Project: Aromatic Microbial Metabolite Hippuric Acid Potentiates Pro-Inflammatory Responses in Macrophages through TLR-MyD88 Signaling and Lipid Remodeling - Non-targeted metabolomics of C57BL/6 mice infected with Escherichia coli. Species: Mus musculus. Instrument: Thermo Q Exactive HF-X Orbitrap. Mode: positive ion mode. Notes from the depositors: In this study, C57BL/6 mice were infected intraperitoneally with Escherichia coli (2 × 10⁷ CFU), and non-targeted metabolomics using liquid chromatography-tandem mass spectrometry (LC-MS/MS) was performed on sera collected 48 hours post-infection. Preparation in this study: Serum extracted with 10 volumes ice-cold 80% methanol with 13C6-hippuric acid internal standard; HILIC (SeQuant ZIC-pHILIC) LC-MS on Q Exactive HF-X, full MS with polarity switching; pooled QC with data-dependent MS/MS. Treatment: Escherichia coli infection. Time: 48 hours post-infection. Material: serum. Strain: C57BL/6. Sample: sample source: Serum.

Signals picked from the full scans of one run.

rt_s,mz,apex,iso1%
494,114.067,2.9e6,-
494,202.181,1.7e6,-
494,189.088,1.4e6,-
494,176.129,1.2e6,-
494,130.050,1.2e6,-
494,198.088,1.2e6,-
494,213.095,1.1e6,-
494,166.087,9.0e5,-
494,229.155,4.5e5,-
494,86.097,4.5e5,-
494,189.124,3.9e5,-
494,156.073,3.8e5,-
494,138.055,3.6e5,-
494,112.051,3.6e5,-
494,150.059,3.5e5,-
494,163.061,2.8e5,-
494,179.069,2.6e5,-
495,130.159,3.0e6,-
495,176.092,2.2e6,10
495,233.064,1.1e6,-
495,178.071,7.9e5,-
495,391.961,3.0e5,-
496,132.102,3.7e6,-
496,299.136,3.7e5,-
498,229.119,4.8e6,-
498,141.114,3.3e6,-
498,250.051,9.3e5,-
498,123.041,2.6e5,-
498,202.069,2.5e5,-
499,215.095,4.9e5,-
499,286.114,2.9e5,-
500,130.159,3.0e6,-
500,315.159,1.5e6,18
500,90.055,1.4e6,-
500,153.041,2.7e5,-
501,306.155,5.2e6,13
501,132.102,3.4e6,6
501,61.040,2.7e6,-
501,204.124,7.2e5,-
501,156.991,5.6e5,-
501,291.069,5.0e5,-
501,294.065,4.3e5,-
502,385.004,6.7e5,-
502,406.133,3.3e5,-
502,527.208,2.7e5,-
503,418.194,2.8e6,16
503,505.226,8.4e5,19
503,440.176,7.3e5,-
503,281.030,5.4e5,-
503,118.123,4.3e5,-
503,312.117,4.1e5,-
503,483.053,2.8e5,-
504,302.071,3.0e6,7
504,307.027,2.2e6,-
504,391.102,1.8e6,18
504,263.074,7.0e5,-
504,64.016,6.0e5,-
504,390.106,4.9e5,-
504,306.030,4.7e5,-
504,380.049,3.7e5,-
504,423.183,3.5e5,-
504,261.121,2.9e5,-
504,215.103,2.8e5,-
505,383.117,3.4e6,12
505,130.159,3.3e6,-
505,244.080,2.5e6,-
505,212.090,1.5e6,-
505,134.082,1.5e6,-
505,219.027,1.1e6,-
505,265.086,9.6e5,-
505,301.075,7.9e5,-
505,350.181,7.2e5,-
505,252.145,4.8e5,-
505,129.066,4.6e5,-
505,276.075,3.4e5,-
505,227.103,3.2e5,-
505,495.076,3.2e5,-
505,50.763,2.5e5,-
505,407.076,2.4e5,-
507,370.173,8.3e5,-
507,597.787,5.9e5,49
508,180.087,3.3e6,9
508,185.590,2.1e6,15
508,168.077,1.6e6,11
508,283.042,7.3e5,-
508,523.049,5.6e5,-
508,398.034,5.1e5,-
508,371.098,4.5e5,-
508,156.077,2.5e5,-
509,88.076,4.2e6,-
509,304.151,1.3e6,-
509,496.113,6.1e5,-
509,104.073,4.9e5,-
509,343.108,4.9e5,-
509,433.606,3.8e5,-
509,109.076,3.8e5,-
509,621.128,3.7e5,-
509,284.134,3.5e5,-
509,149.129,3.1e5,-
509,211.058,3.0e5,-
509,147.023,3.0e5,-
509,736.240,2.5e5,-
510,351.159,2.8e6,16
510,276.192,2.7e6,12
510,53.023,1.5e6,-
510,60.282,1.2e6,-
510,203.140,7.9e5,-
510,383.204,6.1e5,-
510,452.218,4.6e5,-
510,95.061,4.6e5,-
510,558.621,3.7e5,37
510,109.029,3.5e5,-
510,741.193,3.5e5,-
510,126.103,3.5e5,-
510,153.066,2.5e5,-
510,171.066,2.4e5,-
511,170.093,2.0e6,-
511,242.127,1.9e6,-
511,60.282,1.0e6,-
511,247.129,7.1e5,-
511,97.029,6.7e5,-
511,84.045,5.8e5,-
511,138.600,5.5e5,-
511,121.567,5.1e5,-
511,197.140,5.1e5,-
511,366.145,4.3e5,-
511,472.231,4.0e5,-
511,250.111,3.9e5,-
511,124.087,3.3e5,-
511,168.114,3.2e5,-
511,124.079,2.9e5,-
511,284.080,2.5e5,-
512,212.102,3.1e6,10
512,121.570,2.7e6,-
512,120.068,9.9e5,-
512,120.068,8.7e5,-
512,735.236,6.2e5,-
512,56.050,4.8e5,-
512,120.069,4.4e5,-
512,129.055,3.6e5,-
513,74.060,3.2e6,-
513,206.103,1.5e6,-
513,245.081,1.5e6,28
513,78.067,1.1e6,-
513,300.129,9.4e5,-
513,183.576,9.2e5,-
513,124.073,8.5e5,-
513,256.093,5.3e5,-
513,212.070,4.5e5,-
513,239.106,4.2e5,-
513,241.100,2.6e5,-
513,83.049,2.5e5,-
513,305.140,2.4e5,-
514,127.022,4.7e6,-
514,107.066,2.8e6,-
514,215.095,8.0e5,-
514,169.045,4.0e5,-
514,488.179,3.0e5,-
516,248.096,1.4e6,-
516,393.078,9.8e5,-
516,628.077,4.8e5,-
516,518.093,4.8e5,-
516,250.091,4.4e5,-
516,229.086,4.1e5,-
516,62.759,4.1e5,-
516,697.102,4.0e5,-
516,189.076,3.6e5,-
516,301.986,3.3e5,-
516,173.092,2.4e5,-
517,376.052,3.3e6,-
517,501.067,3.1e6,9
517,108.012,2.6e6,-
517,626.081,2.2e6,-
517,148.004,2.0e6,-
517,212.091,1.4e6,-
517,174.077,6.4e5,-
517,252.036,5.4e5,-
517,62.758,5.2e5,-
517,261.118,3.8e5,-
517,445.121,3.5e5,-
517,698.101,2.9e5,-
517,167.107,2.6e5,-
518,258.078,8.3e5,-
518,216.087,4.4e5,-
518,689.089,3.5e5,-
518,168.052,3.4e5,-
518,144.048,2.8e5,-
518,387.150,2.8e5,-
518,80.964,2.6e5,-
519,63.091,4.1e6,-
519,362.084,3.1e6,-
519,64.527,3.0e6,-
519,446.160,2.5e6,-
519,90.055,2.4e6,-
519,184.074,2.3e6,-
519,127.019,2.1e6,-
519,259.108,1.6e6,-
519,125.000,1.4e6,-
519,361.088,9.4e5,-
519,284.107,8.8e5,-
